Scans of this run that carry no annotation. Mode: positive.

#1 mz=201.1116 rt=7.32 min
101.100,407
111.104,3101
129.083,9443
147.096,676
168.997,306
183.126,10000

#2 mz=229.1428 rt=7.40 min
111.125,701
129.103,3518
141.097,458
142.129,363
147.111,4561
193.107,1231
211.176,10000

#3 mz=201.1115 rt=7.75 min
101.119,348
111.094,2910
129.086,9414
147.070,726
155.068,531
169.016,395
183.104,10000

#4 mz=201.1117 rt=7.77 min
101.095,406
111.070,2908
129.081,10000
147.087,525
155.031,659
169.036,381
183.106,9839

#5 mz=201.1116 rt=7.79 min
101.064,388
111.050,3015
129.023,9243
147.077,677
155.073,652
168.993,336
183.107,10000

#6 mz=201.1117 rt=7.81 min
101.059,423
111.088,2881
129.054,9868
147.044,693
155.013,551
169.030,430
183.051,10000

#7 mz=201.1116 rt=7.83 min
101.051,424
111.059,2871
129.052,9517
147.052,688
155.063,572
169.092,424
183.073,10000

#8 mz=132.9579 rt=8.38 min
87.088,2151
88.037,1118
88.958,10000
90.005,542
97.122,400
101.048,6416
105.079,1599
115.058,827

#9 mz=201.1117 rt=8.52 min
101.108,338
111.102,2786
129.106,8970
147.068,602
155.053,2177
169.045,529
171.027,851
173.095,346
183.109,10000

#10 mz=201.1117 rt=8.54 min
101.133,338
111.111,2477
129.071,9326
147.057,803
155.068,2266
157.077,334
169.039,580
171.034,836
173.086,496
183.111,10000

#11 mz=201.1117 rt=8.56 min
101.082,444
111.075,2991
129.057,9526
147.039,784
155.034,1997
156.871,313
169.042,614
170.982,854
173.119,329
183.081,10000

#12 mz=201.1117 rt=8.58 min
101.126,380
111.125,2632
129.116,9365
147.082,606
155.053,2151
157.060,339
169.024,574
171.030,922
173.074,432
183.131,10000

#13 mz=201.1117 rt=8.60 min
101.061,378
111.078,2590
129.085,8916
147.096,639
155.055,1683
168.996,528
171.021,695
183.147,10000

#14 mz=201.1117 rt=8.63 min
101.099,433
111.055,2761
129.029,9336
147.047,770
155.034,1897
169.078,459
171.106,748
173.041,315
183.066,10000

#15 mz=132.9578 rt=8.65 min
87.105,2761
88.027,1008
88.973,10000
90.123,452
91.117,370
101.123,7163
105.088,2096
115.131,682
119.029,307

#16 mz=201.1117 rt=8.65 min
111.107,2479
129.096,8774
147.175,578
155.039,1725
157.042,303
169.070,688
171.049,768
173.061,404
183.102,10000

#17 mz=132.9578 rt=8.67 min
87.077,2434
88.049,941
88.972,10000
90.057,696
97.094,344
101.034,7295
105.089,1780
115.023,588

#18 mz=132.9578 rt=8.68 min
87.098,2144
89.032,10000
90.123,651
101.081,6997
105.135,1755
115.131,513

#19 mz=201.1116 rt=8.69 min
101.136,373
111.062,2482
129.065,8794
147.138,636
155.030,1536
169.004,688
170.989,508
173.136,360
183.058,10000

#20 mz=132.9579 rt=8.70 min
87.068,2739
88.060,966
89.010,10000
91.067,352
97.095,323
101.009,7573
105.090,1796
115.086,659

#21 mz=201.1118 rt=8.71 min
111.120,2629
129.095,8687
147.046,711
155.062,1453
169.011,591
170.993,580
173.112,308
183.116,10000

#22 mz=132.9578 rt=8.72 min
86.074,2301
87.089,2632
88.021,765
88.988,10000
90.093,524
97.049,336
101.020,7432
105.064,1659
115.068,600

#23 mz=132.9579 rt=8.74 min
86.118,2986
87.111,2832
88.066,922
88.984,10000
90.113,464
101.004,7607
105.070,2113
115.105,659

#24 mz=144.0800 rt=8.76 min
84.042,5103
85.095,517
88.123,992
98.119,7310
100.139,795
101.056,1442
102.130,1068
112.072,10000
115.113,410
116.149,2018
117.085,3435
126.095,5503
127.101,3704
128.110,599

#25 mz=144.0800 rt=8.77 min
57.083,309
85.030,354
99.121,4011
101.047,1372
102.123,1028
111.108,1562
116.149,2142
117.145,3884
127.150,10000

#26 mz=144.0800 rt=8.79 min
74.105,397
98.119,4302
99.111,2466
113.058,549
117.100,5171
118.124,760
126.131,2283
127.055,10000
128.165,378

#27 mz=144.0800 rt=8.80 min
83.096,435
85.095,560
87.965,418
101.036,967
103.098,649
109.106,1039
112.121,4417
116.085,1436
117.083,6099
126.097,1719
127.057,10000
128.146,560

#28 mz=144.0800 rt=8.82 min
70.086,500
99.070,5098
101.050,1100
112.122,2847
115.026,355
116.106,2352
117.122,4373
126.171,657
127.109,10000
128.113,665

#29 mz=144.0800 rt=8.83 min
98.118,1930
99.102,3591
103.050,589
112.126,885
117.111,3218
118.112,856
127.094,10000

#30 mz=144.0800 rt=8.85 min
85.064,1282
111.057,339
112.062,2494
116.140,894
117.137,3503
127.033,10000

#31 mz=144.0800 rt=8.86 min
99.122,3938
101.036,310
112.152,3354
117.128,1777
126.124,585
127.093,10000

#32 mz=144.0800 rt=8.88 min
84.048,972
98.057,906
99.113,4067
101.116,945
102.103,328
112.099,5093
117.154,3477
118.080,1252
126.168,590
127.092,10000
130.133,646

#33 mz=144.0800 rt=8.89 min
85.037,836
88.102,689
101.065,347
111.094,540
112.148,2012
117.120,1443
126.011,1236
127.122,10000

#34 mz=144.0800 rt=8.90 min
83.085,347
84.115,1775
85.108,1107
98.092,2517
99.128,3958
100.106,369
101.092,869
116.086,1370
117.119,2788
126.107,1238
127.138,10000
128.086,411

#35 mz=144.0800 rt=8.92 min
101.050,512
102.130,696
127.100,10000

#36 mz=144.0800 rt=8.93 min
84.105,1062
101.073,433
111.113,505
112.059,4321
116.101,312
126.074,1159
127.047,10000

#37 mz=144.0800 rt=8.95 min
84.091,1145
98.103,1476
99.069,2832
101.103,361
102.075,367
112.070,2659
126.070,1492
127.070,10000

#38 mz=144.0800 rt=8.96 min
99.044,2605
101.051,516
102.128,454
111.137,355
112.080,2937
116.158,779
117.108,618
127.087,10000

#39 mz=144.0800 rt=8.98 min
99.138,3364
101.059,912
102.098,508
115.154,442
117.157,1312
126.047,1053
127.041,10000

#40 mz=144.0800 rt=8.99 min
84.091,539
85.085,396
99.043,2888
101.069,343
111.128,302
112.093,2422
116.157,792
126.107,1063
127.032,10000

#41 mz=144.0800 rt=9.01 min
85.052,332
99.054,3579
101.097,536
102.133,500
116.156,616
117.151,746
125.994,1204
127.030,10000

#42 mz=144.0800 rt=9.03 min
84.090,1310
85.046,528
98.105,2284
99.035,3735
100.120,429
101.015,684
102.056,395
108.924,388
111.003,505
112.037,2878
116.127,629
117.088,471
126.087,821
126.996,10000

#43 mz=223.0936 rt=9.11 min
123.151,421
149.116,1273
151.075,448
163.098,1299
165.108,2998
166.173,527
167.100,849
176.206,420
177.123,2340
178.154,1776
179.089,1743
180.154,591
181.135,680
190.077,402
190.936,9141
192.040,346
193.012,708
194.992,1707
204.065,965
205.020,10000
207.118,463
209.031,1079

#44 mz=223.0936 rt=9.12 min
149.102,1140
151.187,697
153.111,357
163.060,1230
165.149,2759
166.152,554
167.132,660
177.076,2274
178.114,1646
179.053,2065
180.111,572
181.047,478
187.164,572
190.139,534
190.964,9639
193.018,1307
195.064,1758
199.971,390
205.004,10000
207.107,498
209.015,1405
223.091,714

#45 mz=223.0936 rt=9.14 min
121.162,421
149.043,1093
151.097,791
162.972,1276
165.112,2488
166.115,434
167.093,676
177.036,1997
178.099,1541
179.083,1713
180.037,420
181.128,725
187.108,551
190.883,10000
192.211,406
193.000,687
194.970,1903
204.243,1418
205.025,9204
206.222,357
206.977,602
208.802,1157

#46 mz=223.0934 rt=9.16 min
117.006,408
135.156,327
149.070,1108
151.055,835
163.112,919
165.148,2739
166.116,650
167.105,965
177.073,1453
178.102,1326
179.026,1411
180.113,462
181.189,573
187.147,604
190.032,606
190.914,7954
193.048,1038
195.028,1205
204.118,1407
205.031,10000
207.083,450
209.021,1079

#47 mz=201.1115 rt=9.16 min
111.124,2861
129.090,9038
147.062,772
155.062,625
169.029,842
171.020,301
173.080,569
183.082,10000
186.177,409

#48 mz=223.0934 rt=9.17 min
137.149,354
149.116,1372
150.962,905
163.137,1229
165.147,2551
166.155,693
167.078,1147
177.123,1581
178.163,1266
179.195,2003
181.190,744
187.164,504
190.234,504
191.014,8823
192.110,369
193.087,698
195.142,950
205.080,10000
206.198,359
208.894,1031

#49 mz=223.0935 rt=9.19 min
149.179,1165
151.145,983
163.182,1334
165.173,2639
166.120,581
167.174,656
176.178,395
177.126,1560
179.143,1819
180.186,506
181.148,316
190.985,9326
193.097,823
194.181,441
195.059,1053
204.133,1154
205.050,10000
206.060,315
207.109,520
209.029,1122

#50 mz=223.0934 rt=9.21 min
149.092,708
151.061,925
159.165,370
163.169,1321
164.190,329
165.126,2355
166.191,497
167.150,922
177.089,1814
178.109,1544
179.069,1552
180.161,420
180.995,464
187.066,634
190.981,10000
193.059,1064
194.167,443
195.126,1824
204.201,1254
205.029,9868
207.095,590
209.052,857

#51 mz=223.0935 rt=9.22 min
123.164,526
149.090,1285
151.030,794
153.141,394
163.085,1165
165.156,2397
166.155,581
167.086,682
177.068,1788
178.136,1630
179.063,1422
181.072,345
190.981,10000
193.009,1075
195.152,1619
204.075,941
205.045,9976
207.067,493
208.842,1603

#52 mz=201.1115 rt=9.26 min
101.129,330
111.111,2383
129.120,8735
147.181,518
155.081,531
157.113,390
169.078,827
171.033,429
173.110,491
183.132,10000

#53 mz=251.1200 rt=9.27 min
191.028,532
204.949,1072
206.999,526
218.985,1942
223.033,10000
233.123,1332

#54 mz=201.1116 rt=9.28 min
101.130,393
111.107,2803
129.080,8452
155.093,496
157.065,386
169.082,734
171.008,563
173.104,580
183.120,10000

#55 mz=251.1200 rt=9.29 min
147.070,470
191.029,505
204.966,1780
206.991,560
209.027,356
219.003,2205
222.975,10000
233.084,1458
236.888,354

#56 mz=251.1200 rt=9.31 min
147.081,523
191.019,540
204.994,1602
207.029,617
208.979,368
219.020,2325
223.028,10000
233.167,1506

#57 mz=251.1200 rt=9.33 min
147.068,607
191.043,634
205.017,2252
207.049,782
209.040,352
219.023,2135
222.989,10000
233.111,1858
236.961,459

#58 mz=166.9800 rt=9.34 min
105.074,390
120.134,878
121.121,879
127.030,1195
134.934,10000
137.106,498
139.086,1407
149.068,2021

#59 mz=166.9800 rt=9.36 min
105.110,388
120.133,1171
121.127,835
127.114,1256
134.979,10000
137.072,468
139.138,1219
149.059,2430

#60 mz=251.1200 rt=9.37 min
147.058,331
191.078,434
205.021,1331
207.008,539
209.069,402
219.002,1825
223.016,10000
233.196,1310

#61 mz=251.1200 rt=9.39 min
147.088,410
191.018,633
204.970,1420
207.010,632
209.034,351
219.036,1768
223.046,10000
233.133,1235

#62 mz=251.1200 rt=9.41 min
190.983,578
205.029,1232
207.013,653
209.013,409
219.005,1595
223.043,10000
233.150,1077

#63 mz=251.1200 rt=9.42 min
190.978,502
204.948,1077
206.978,616
209.022,357
218.958,1614
222.987,10000
233.067,1012

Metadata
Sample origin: Homo sapiens
MS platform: LTQ Orbitrap Velos (Thermo Scientific)
Material: maternal plasma
Title: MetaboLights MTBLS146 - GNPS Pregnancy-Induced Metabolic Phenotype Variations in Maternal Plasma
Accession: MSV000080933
